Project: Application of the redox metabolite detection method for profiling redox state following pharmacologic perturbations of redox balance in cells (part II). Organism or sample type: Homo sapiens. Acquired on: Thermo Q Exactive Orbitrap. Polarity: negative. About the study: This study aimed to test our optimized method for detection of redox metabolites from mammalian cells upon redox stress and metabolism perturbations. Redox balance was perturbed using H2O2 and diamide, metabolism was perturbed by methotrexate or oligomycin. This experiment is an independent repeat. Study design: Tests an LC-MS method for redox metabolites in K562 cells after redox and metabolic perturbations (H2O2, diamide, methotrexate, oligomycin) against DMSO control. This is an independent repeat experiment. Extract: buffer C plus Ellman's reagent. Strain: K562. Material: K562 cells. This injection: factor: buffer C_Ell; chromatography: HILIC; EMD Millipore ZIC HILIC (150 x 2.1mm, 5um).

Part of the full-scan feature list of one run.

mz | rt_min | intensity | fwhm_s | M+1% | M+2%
137.941 | 0.18 | 1.0e6 | 10 | 3 | -
166.054 | 0.21 | 1.3e6 | 12 | - | -
166.054 | 0.56 | 1.4e6 | 17 | - | -
166.054 | 0.86 | 1.3e6 | 6 | - | -
116.929 | 0.88 | 5.6e6 | 9 | - | -
94.981 | 0.88 | 1.3e6 | 26 | - | -
135.945 | 0.91 | 2.8e6 | 74 | 4 | 42
166.054 | 1.01 | 1.3e6 | 10 | - | -
94.981 | 1.11 | 1.4e6 | 39 | - | -
166.054 | 1.26 | 1.3e6 | 9 | - | -
166.055 | 1.48 | 1.3e6 | 11 | - | -
747.521 | 1.62 | 2.7e6 | 11 | 53 | 17
773.539 | 1.62 | 1.3e6 | 9 | 51 | -
273.127 | 1.66 | 3.0e6 | 9 | 28 | -
325.185 | 1.68 | 1.5e6 | 14 | 21 | 5
846.593 | 1.69 | 4.1e6 | 32 | 45 | 23
818.560 | 1.69 | 3.2e6 | 23 | 44 | -
281.249 | 1.69 | 3.1e6 | 18 | 20 | -
820.575 | 1.73 | 1.1e7 | 41 | 48 | 14
283.264 | 1.73 | 6.8e6 | 11 | 19 | 2
374.246 | 1.73 | 6.0e6 | 11 | 21 | 4
792.545 | 1.73 | 5.6e6 | 21 | 43 | 18
298.943 | 1.73 | 3.2e6 | 7 | - | -
766.528 | 1.73 | 2.2e6 | 21 | 35 | -
265.148 | 1.73 | 2.0e6 | 8 | 17 | 7
311.169 | 1.73 | 1.4e6 | 13 | 23 | -
255.233 | 1.75 | 1.5e7 | 12 | 19 | 2
422.997 | 1.77 | 1.6e8 | 9 | 17 | 7
226.018 | 1.77 | 2.2e7 | 9 | 11 | 4
242.013 | 1.77 | 1.0e7 | 9 | 8 | 5
847.006 | 1.77 | 2.6e6 | 11 | 40 | -
227.202 | 1.77 | 2.4e6 | 11 | 15 | -
332.006 | 1.77 | 1.7e6 | 8 | - | -
379.007 | 1.78 | 1.2e8 | 9 | 17 | 8
333.014 | 1.78 | 2.2e7 | 9 | 16 | 7
347.035 | 1.78 | 3.0e6 | 9 | 21 | -
454.969 | 1.78 | 1.5e6 | 11 | 31 | -
153.997 | 1.80 | 2.1e7 | 13 | 7 | 5
350.976 | 1.80 | 1.8e7 | 9 | 15 | 10
306.986 | 1.80 | 1.1e7 | 12 | 13 | 10
212.002 | 1.80 | 8.4e6 | 11 | 11 | -
227.997 | 1.80 | 4.1e6 | 8 | 12 | 6
291.003 | 1.80 | 2.7e6 | 8 | 15 | 11
275.008 | 1.80 | 2.5e6 | 8 | 17 | 9
832.989 | 1.80 | 2.3e6 | 11 | 42 | 24
205.160 | 1.80 | 2.2e6 | 17 | - | -
152.989 | 1.80 | 2.0e6 | 15 | - | -
169.992 | 1.80 | 1.6e6 | 13 | - | -
763.566 | 1.80 | 1.6e6 | 36 | - | -
317.990 | 1.80 | 1.2e6 | 7 | - | -
349.009 | 1.80 | 1.0e6 | 9 | 27 | -
408.981 | 1.82 | 7.0e7 | 8 | 17 | 8
364.991 | 1.82 | 6.0e7 | 8 | 15 | 9
318.998 | 1.82 | 1.5e7 | 8 | 13 | 16
393.023 | 1.84 | 1.1e6 | 8 | 19 | -
199.171 | 1.84 | 1.1e6 | 13 | - | -
547.963 | 1.89 | 8.2e6 | 9 | 29 | 37
498.290 | 1.91 | 1.2e6 | 11 | 25 | -
556.327 | 1.93 | 2.0e6 | 15 | 29 | -
157.124 | 1.94 | 3.3e6 | 11 | 8 | -
171.139 | 1.98 | 1.7e7 | 11 | 11 | -
165.041 | 1.98 | 1.9e6 | 8 | - | -
192.039 | 1.98 | 1.3e6 | 8 | - | -
192.049 | 2.01 | 2.9e8 | 11 | 11 | 5
333.092 | 2.01 | 2.6e8 | 8 | 18 | 4
289.102 | 2.01 | 7.1e7 | 8 | 16 | 4
667.193 | 2.01 | 1.1e7 | 8 | 38 | 12
74.007 | 2.01 | 3.3e6 | 8 | - | -
117.035 | 2.01 | 2.2e6 | 11 | - | -
255.114 | 2.01 | 1.7e6 | 9 | - | -
193.048 | 2.01 | 1.5e6 | 11 | - | -
417.074 | 2.01 | 1.3e6 | 8 | 19 | -
171.060 | 2.01 | 1.3e6 | 11 | - | -
158.061 | 2.01 | 1.2e6 | 8 | - | -
229.959 | 2.01 | 1.2e6 | 9 | 12 | 9
433.017 | 2.03 | 1.1e6 | 10 | 23 | -
143.108 | 2.05 | 2.9e6 | 15 | 8 | -
448.307 | 2.05 | 1.6e6 | 11 | 31 | 6
307.112 | 2.08 | 5.1e6 | 9 | 17 | 3
94.981 | 2.12 | 1.6e6 | 36 | - | -
129.092 | 2.16 | 1.6e6 | 9 | - | -
152.989 | 2.16 | 1.1e6 | 26 | - | -
312.055 | 2.17 | 1.4e6 | 8 | 16 | -
187.007 | 2.19 | 3.5e6 | 9 | 6 | -
255.114 | 2.21 | 1.5e6 | 6 | 15 | -
262.579 | 2.23 | 3.2e6 | 6 | 26 | -
526.166 | 2.25 | 5.9e6 | 5 | 29 | 4
289.119 | 2.25 | 1.8e6 | 6 | 14 | -
129.056 | 2.26 | 5.1e7 | 17 | 7 | 1
120.999 | 2.26 | 2.8e6 | 9 | - | -
115.076 | 2.26 | 2.2e6 | 11 | - | -
182.046 | 2.30 | 1.1e6 | 11 | 7 | -
155.986 | 2.34 | 2.7e7 | 13 | 7 | 34
199.976 | 2.34 | 5.7e6 | 13 | 9 | 32
125.988 | 2.34 | 4.2e6 | 13 | 6 | 32
161.036 | 2.34 | 1.8e6 | 13 | 9 | -
168.013 | 2.41 | 1.2e6 | 15 | 7 | -
94.981 | 2.48 | 1.4e6 | 17 | - | -
120.999 | 2.59 | 6.5e6 | 19 | - | -
91.022 | 2.59 | 1.5e6 | 17 | - | -
192.067 | 2.69 | 6.2e6 | 17 | 11 | -
371.060 | 2.69 | 1.8e6 | 14 | 24 | 4
261.937 | 2.73 | 1.9e6 | 11 | 7 | -
170.002 | 2.77 | 9.8e6 | 13 | 8 | 32
134.047 | 2.77 | 5.4e6 | 15 | 5 | -
120.999 | 2.80 | 7.5e6 | 30 | 6 | -
115.040 | 2.80 | 3.3e6 | 13 | 5 | -
166.055 | 2.80 | 1.3e6 | 11 | - | -
178.992 | 2.87 | 4.0e7 | 88 | 8 | 4
193.008 | 2.87 | 6.5e6 | 109 | - | -
147.020 | 2.87 | 1.3e6 | 54 | - | -
148.994 | 2.91 | 2.2e7 | 90 | 7 | -
178.051 | 2.95 | 7.7e6 | 15 | 9 | -
190.055 | 2.95 | 2.0e6 | 17 | 7 | -
121.041 | 3.02 | 1.4e6 | 9 | 8 | -
166.054 | 3.02 | 1.3e6 | 15 | - | -
121.030 | 3.05 | 1.7e6 | 13 | 9 | -
101.061 | 3.05 | 1.4e6 | 24 | 7 | -
446.972 | 3.13 | 6.0e6 | 56 | 19 | -
94.981 | 3.13 | 1.4e6 | 11 | - | -
353.050 | 3.20 | 3.0e7 | 14 | 21 | 4
222.982 | 3.20 | 8.5e6 | 62 | - | -
120.999 | 3.20 | 6.7e6 | 24 | - | -
381.970 | 3.20 | 2.1e6 | 19 | 15 | -
458.909 | 3.27 | 1.4e7 | 26 | 18 | 17
126.968 | 3.34 | 2.2e6 | 11 | - | -
180.988 | 3.34 | 1.4e6 | 36 | - | -
107.991 | 3.38 | 2.1e6 | 9 | - | -
365.975 | 3.41 | 1.3e7 | 17 | 14 | 8
274.984 | 3.41 | 2.7e6 | 18 | 15 | 10
124.993 | 3.41 | 1.3e6 | 9 | - | -
170.010 | 3.45 | 1.8e6 | 15 | - | -
319.970 | 3.49 | 5.0e6 | 19 | - | -
410.961 | 3.52 | 2.2e7 | 18 | 15 | 8
448.919 | 3.52 | 1.1e6 | 23 | 24 | -
307.113 | 3.54 | 2.8e6 | 31 | - | -
426.962 | 3.56 | 1.3e6 | 17 | - | -
526.863 | 3.58 | 1.4e6 | 21 | - | -
126.968 | 3.59 | 1.7e7 | 13 | - | -
120.999 | 3.59 | 5.8e6 | 30 | - | -
168.067 | 3.59 | 3.6e6 | 13 | - | -
876.869 | 3.63 | 1.8e6 | 19 | 27 | 27
229.954 | 3.63 | 1.8e6 | 23 | 11 | 14
228.127 | 3.63 | 1.5e6 | 30 | - | -
428.933 | 3.66 | 4.7e7 | 22 | 17 | -
154.963 | 3.66 | 4.5e7 | 28 | 6 | 9
338.958 | 3.66 | 8.1e6 | 22 | - | -
142.963 | 3.66 | 2.9e6 | 23 | - | -
382.948 | 3.66 | 2.7e6 | 20 | 16 | 12
426.908 | 3.66 | 2.4e6 | 22 | - | -
854.888 | 3.66 | 2.2e6 | 19 | 40 | -
294.961 | 3.66 | 1.8e6 | 21 | - | -
185.961 | 3.66 | 1.7e6 | 26 | - | -
340.954 | 3.66 | 1.3e6 | 19 | 17 | -
261.959 | 3.66 | 1.3e6 | 19 | - | -
184.961 | 3.70 | 1.3e8 | 28 | 6 | 9
126.968 | 3.70 | 1.8e7 | 15 | - | -
110.991 | 3.70 | 1.6e7 | 15 | - | -
136.004 | 3.70 | 2.7e6 | 26 | - | -
291.957 | 3.70 | 2.0e6 | 22 | - | -
128.964 | 3.70 | 1.8e6 | 26 | - | -
94.981 | 3.70 | 1.6e6 | 45 | - | -
149.998 | 3.70 | 1.5e6 | 19 | - | -
177.023 | 3.70 | 1.1e6 | 15 | - | -
292.965 | 3.72 | 1.2e7 | 23 | 13 | -
289.954 | 3.72 | 3.7e6 | 23 | - | -
426.938 | 3.73 | 3.8e8 | 22 | 17 | -
138.986 | 3.73 | 1.1e7 | 9 | - | -
230.947 | 3.73 | 2.7e6 | 26 | - | -
123.009 | 3.73 | 2.1e6 | 23 | - | -
430.928 | 3.73 | 1.8e6 | 22 | - | -
170.958 | 3.73 | 1.4e6 | 26 | - | -
114.968 | 3.73 | 1.3e6 | 26 | - | -
339.962 | 3.73 | 1.3e6 | 17 | - | -
289.102 | 3.77 | 2.5e6 | 25 | - | -
91.022 | 3.77 | 1.2e6 | 47 | - | -
138.968 | 3.77 | 1.1e6 | 23 | - | -
844.898 | 3.77 | 1.1e6 | 11 | - | -
822.914 | 3.80 | 3.5e6 | 17 | 39 | -
82.996 | 3.80 | 2.2e6 | 34 | - | -
127.972 | 3.80 | 1.3e6 | 28 | - | -
129.019 | 3.80 | 1.2e6 | 17 | - | -
228.951 | 3.84 | 3.1e7 | 26 | - | -
110.991 | 3.88 | 2.3e7 | 11 | - | -
140.982 | 3.91 | 7.5e6 | 11 | - | -
494.891 | 3.95 | 1.7e6 | 23 | - | -
105.022 | 3.95 | 1.3e6 | 8 | - | -
228.996 | 3.95 | 1.1e6 | 7 | - | -
394.752 | 3.98 | 1.1e6 | 10 | - | -
395.054 | 3.98 | 1.1e6 | 8 | - | -
306.967 | 4.02 | 1.3e6 | 6 | - | -
416.948 | 4.04 | 1.5e6 | 16 | - | -
394.931 | 4.05 | 4.7e6 | 8 | - | -
202.987 | 4.05 | 1.7e6 | 13 | - | -
229.998 | 4.05 | 1.6e6 | 10 | - | -
262.977 | 4.05 | 1.6e6 | 16 | - | -
261.990 | 4.09 | 1.8e6 | 13 | - | -
188.984 | 4.09 | 1.7e6 | 8 | - | -
214.995 | 4.09 | 1.6e6 | 8 | - | -
228.008 | 4.09 | 1.5e6 | 14 | - | -
394.945 | 4.12 | 9.7e6 | 15 | - | -
110.991 | 4.16 | 4.1e7 | 15 | - | -
164.989 | 4.19 | 3.4e6 | 21 | - | -
241.974 | 4.19 | 2.9e6 | 11 | - | -
352.981 | 4.19 | 1.9e6 | 16 | - | -
232.986 | 4.23 | 5.2e6 | 8 | - | -
395.008 | 4.23 | 3.3e6 | 36 | - | -
87.996 | 4.23 | 2.3e6 | 11 | - | -
258.004 | 4.26 | 5.6e6 | 20 | - | -
107.991 | 4.30 | 1.8e7 | 74 | - | -
257.934 | 4.30 | 4.8e6 | 11 | - | -
229.959 | 4.30 | 3.6e6 | 12 | - | -
258.025 | 4.30 | 3.4e6 | 8 | - | -
243.985 | 4.30 | 3.3e6 | 12 | - | -
112.987 | 4.30 | 2.7e6 | 36 | - | -
394.875 | 4.30 | 2.6e6 | 6 | - | -
306.967 | 4.30 | 2.2e6 | 8 | - | -
395.174 | 4.30 | 2.1e6 | 20 | - | -
78.906 | 4.30 | 1.9e6 | 11 | - | -
261.989 | 4.30 | 1.8e6 | 17 | - | -
394.757 | 4.32 | 1.9e6 | 15 | - | -
231.983 | 4.34 | 3.3e7 | 47 | - | -
174.984 | 4.34 | 4.5e6 | 38 | - | -
257.959 | 4.34 | 4.4e6 | 15 | - | -
309.985 | 4.34 | 4.0e6 | 35 | - | -
111.994 | 4.34 | 3.5e6 | 38 | - | -
258.028 | 4.34 | 3.4e6 | 8 | - | -
124.987 | 4.34 | 3.2e6 | 40 | - | -
259.971 | 4.34 | 2.6e6 | 6 | - | -
228.008 | 4.34 | 2.5e6 | 8 | - | -
123.986 | 4.34 | 2.4e6 | 32 | - | -
395.054 | 4.34 | 2.3e6 | 6 | - | -
286.972 | 4.34 | 1.8e6 | 23 | - | -
395.941 | 4.35 | 1.1e6 | 30 | - | -
205.987 | 4.37 | 1.5e7 | 45 | - | -
233.982 | 4.37 | 9.6e6 | 46 | - | -
304.978 | 4.37 | 9.4e6 | 42 | 16 | -
261.973 | 4.37 | 7.6e6 | 29 | 26 | -
162.002 | 4.37 | 5.5e6 | 49 | - | -
94.996 | 4.37 | 3.7e6 | 42 | - | -
258.008 | 4.37 | 2.6e6 | 28 | - | -
258.032 | 4.37 | 2.2e6 | 18 | - | -
395.016 | 4.37 | 1.8e6 | 7 | - | -
276.982 | 4.39 | 6.3e6 | 37 | - | -
122.991 | 4.41 | 5.8e7 | 40 | 8 | -
230.990 | 4.41 | 4.4e7 | 48 | 3 | -
153.993 | 4.41 | 1.7e7 | 53 | - | -
138.020 | 4.41 | 1.6e7 | 47 | - | -
154.985 | 4.41 | 1.3e7 | 55 | - | -
230.981 | 4.41 | 1.0e7 | 39 | - | -
214.987 | 4.41 | 4.3e6 | 34 | - | -
308.990 | 4.41 | 4.3e6 | 24 | - | -
173.007 | 4.41 | 2.8e6 | 15 | - | -
87.995 | 4.41 | 2.6e6 | 19 | - | -
257.956 | 4.41 | 2.3e6 | 11 | - | -
233.977 | 4.41 | 2.1e6 | 23 | - | -
258.020 | 4.41 | 1.8e6 | 8 | - | -
257.939 | 4.41 | 1.8e6 | 6 | - | -
395.995 | 4.42 | 1.6e6 | 38 | - | -
260.988 | 4.44 | 3.0e7 | 46 | - | -
258.000 | 4.44 | 1.2e7 | 44 | - | -
244.973 | 4.44 | 9.8e6 | 44 | - | -
274.980 | 4.44 | 9.6e6 | 47 | - | -
203.995 | 4.44 | 8.5e6 | 47 | - | -
398.968 | 4.44 | 5.0e6 | 34 | - | -
257.872 | 4.44 | 4.2e6 | 10 | - | -
139.985 | 4.44 | 4.1e6 | 49 | - | -
198.002 | 4.44 | 3.8e6 | 45 | - | -
168.046 | 4.44 | 3.2e6 | 30 | - | -
262.983 | 4.44 | 3.1e6 | 23 | - | -
262.989 | 4.44 | 2.4e6 | 28 | - | -
88.105 | 4.44 | 2.1e6 | 21 | - | -
394.756 | 4.44 | 2.1e6 | 4 | - | -
395.181 | 4.44 | 1.9e6 | 11 | - | -
305.979 | 4.44 | 1.3e6 | 8 | - | -
257.996 | 4.46 | 2.7e7 | 47 | - | -
275.980 | 4.48 | 7.7e7 | 46 | - | -
308.982 | 4.48 | 2.9e7 | 48 | - | -
242.982 | 4.48 | 2.1e7 | 46 | - | -
257.993 | 4.48 | 1.7e7 | 38 | - | -
257.963 | 4.48 | 9.3e6 | 34 | - | -
204.979 | 4.48 | 7.3e6 | 49 | - | -
201.992 | 4.48 | 4.6e6 | 47 | - | -
138.992 | 4.48 | 3.8e6 | 28 | - | -
174.002 | 4.48 | 3.6e6 | 51 | - | -
184.023 | 4.48 | 3.5e6 | 8 | - | -
153.989 | 4.48 | 3.0e6 | 30 | - | -
229.998 | 4.48 | 2.8e6 | 8 | - | -
140.990 | 4.48 | 2.5e6 | 11 | - | -
233.986 | 4.48 | 2.1e6 | 11 | - | -
394.987 | 4.50 | 1.3e7 | 28 | - | -
215.995 | 4.51 | 8.1e6 | 47 | - | -
151.981 | 4.51 | 6.9e6 | 49 | - | -
305.971 | 4.51 | 5.8e6 | 45 | - | -
201.021 | 4.51 | 4.7e6 | 42 | - | -
106.996 | 4.51 | 4.2e6 | 40 | - | -
134.007 | 4.51 | 3.8e6 | 34 | - | -
258.027 | 4.51 | 2.8e6 | 11 | - | -
261.990 | 4.51 | 2.3e6 | 5 | - | -
260.969 | 4.51 | 2.2e6 | 8 | - | -
258.090 | 4.51 | 2.1e6 | 5 | - | -
321.985 | 4.53 | 4.0e6 | 17 | - | -
394.966 | 4.55 | 2.8e9 | 50 | 16 | -
110.991 | 4.55 | 5.0e7 | 25 | - | -
307.989 | 4.55 | 4.0e7 | 47 | - | -
231.990 | 4.55 | 3.1e7 | 47 | 16 | -
260.993 | 4.55 | 2.5e7 | 47 | 18 | -
227.005 | 4.55 | 2.5e7 | 45 | - | -
216.979 | 4.55 | 8.9e6 | 47 | - | -
98.743 | 4.55 | 4.9e6 | 53 | - | -
201.002 | 4.55 | 4.4e6 | 40 | - | -
258.095 | 4.55 | 4.0e6 | 10 | - | -
226.009 | 4.55 | 3.2e6 | 4 | - | -
259.963 | 4.55 | 2.4e6 | 5 | - | -
245.982 | 4.57 | 5.4e6 | 41 | - | -
261.525 | 4.57 | 1.7e6 | 45 | - | -
257.982 | 4.58 | 3.6e9 | 48 | 13 | 9
138.986 | 4.58 | 4.7e8 | 49 | 7 | 5
229.987 | 4.58 | 3.6e8 | 48 | - | -
790.942 | 4.58 | 3.5e8 | 40 | 35 | 24
152.989 | 4.58 | 2.7e8 | 53 | - | -
169.992 | 4.58 | 1.2e8 | 51 | - | -
197.987 | 4.58 | 1.2e8 | 49 | 9 | 6
397.964 | 4.58 | 3.5e7 | 50 | - | -
261.980 | 4.58 | 2.9e7 | 46 | - | -
232.974 | 4.58 | 2.5e7 | 45 | - | -
213.992 | 4.58 | 1.8e7 | 47 | - | -
394.945 | 4.58 | 1.5e7 | 20 | - | -
87.885 | 4.58 | 1.2e7 | 38 | - | -
87.883 | 4.58 | 8.7e6 | 38 | - | -
275.973 | 4.58 | 5.8e6 | 44 | - | -
177.979 | 4.58 | 4.4e6 | 47 | - | -
205.974 | 4.58 | 3.9e6 | 32 | - | -
234.970 | 4.58 | 3.5e6 | 5 | - | -
202.987 | 4.58 | 2.8e6 | 15 | - | -
394.759 | 4.58 | 2.7e6 | 6 | - | -
259.971 | 4.58 | 2.6e6 | 11 | - | -
350.965 | 4.58 | 2.2e6 | 21 | - | -
78.906 | 4.58 | 1.8e6 | 21 | - | -
273.977 | 4.62 | 6.8e7 | 48 | - | -
196.979 | 4.62 | 3.9e7 | 51 | - | -
200.018 | 4.62 | 2.7e7 | 49 | - | -
257.968 | 4.62 | 2.5e7 | 45 | - | -
199.010 | 4.62 | 2.0e7 | 47 | - | -
172.023 | 4.62 | 1.2e7 | 45 | - | -
276.988 | 4.62 | 1.0e7 | 32 | - | -
277.976 | 4.62 | 8.4e6 | 35 | - | -
352.971 | 4.62 | 7.8e6 | 37 | - | -
171.988 | 4.62 | 7.0e6 | 45 | - | -
306.967 | 4.62 | 2.7e6 | 13 | - | -
202.014 | 4.62 | 2.3e6 | 8 | - | -
229.975 | 4.62 | 1.8e6 | 11 | - | -
261.533 | 4.64 | 2.0e6 | 49 | - | -
153.997 | 4.65 | 1.3e8 | 49 | 6 | 5
257.970 | 4.65 | 2.2e7 | 39 | - | -
228.013 | 4.65 | 1.6e7 | 45 | 19 | -
217.987 | 4.65 | 6.6e6 | 47 | - | -
171.015 | 4.65 | 6.2e6 | 49 | - | -
394.931 | 4.65 | 5.8e6 | 19 | - | -
398.956 | 4.65 | 4.7e6 | 16 | - | -
228.979 | 4.65 | 4.6e6 | 34 | - | -
256.974 | 4.65 | 4.1e6 | 15 | - | -
168.984 | 4.65 | 3.6e6 | 34 | - | -
277.995 | 4.65 | 2.9e6 | 7 | - | -
140.991 | 4.65 | 2.5e6 | 8 | - | -
123.999 | 4.65 | 2.4e6 | 17 | - | -
301.012 | 4.65 | 2.3e6 | 28 | - | -
241.975 | 4.65 | 1.9e6 | 8 | - | -
395.016 | 4.65 | 1.8e6 | 9 | - | -
82.996 | 4.65 | 1.7e6 | 8 | - | -
306.986 | 4.67 | 3.0e8 | 49 | - | -
396.961 | 4.67 | 2.2e8 | 51 | - | -
350.976 | 4.69 | 7.6e7 | 47 | 15 | -
303.975 | 4.69 | 5.7e7 | 47 | - | -
218.104 | 4.69 | 1.9e7 | 13 | 9 | -
394.993 | 4.69 | 1.6e7 | 53 | - | -
124.994 | 4.69 | 1.1e7 | 74 | - | -
170.995 | 4.69 | 8.3e6 | 51 | - | -
135.986 | 4.69 | 6.6e6 | 51 | - | -
175.010 | 4.69 | 5.2e6 | 47 | - | -
164.989 | 4.69 | 3.5e6 | 17 | - | -
197.977 | 4.69 | 2.8e6 | 45 | - | -
189.979 | 4.69 | 2.8e6 | 6 | - | -
87.009 | 4.69 | 2.7e6 | 11 | - | -
229.998 | 4.69 | 2.5e6 | 5 | - | -
257.868 | 4.69 | 2.2e6 | 4 | - | -
305.979 | 4.69 | 1.8e6 | 6 | - | -
228.127 | 4.72 | 8.8e6 | 11 | - | -
225.997 | 4.72 | 3.7e6 | 27 | - | -
174.984 | 4.72 | 3.0e6 | 8 | - | -
258.094 | 4.72 | 2.8e6 | 6 | - | -
257.873 | 4.72 | 2.4e6 | 8 | - | -
205.982 | 4.72 | 1.6e6 | 6 | - | -
394.758 | 4.72 | 1.4e6 | 4 | - | -
307.112 | 4.76 | 1.5e7 | 8 | 13 | -
229.135 | 4.76 | 1.8e6 | 7 | - | -
506.948 | 4.76 | 1.7e6 | 5 | - | -
233.977 | 4.76 | 1.6e6 | 18 | - | -
261.990 | 4.76 | 1.4e6 | 9 | - | -
164.072 | 4.79 | 2.8e7 | 13 | 12 | -
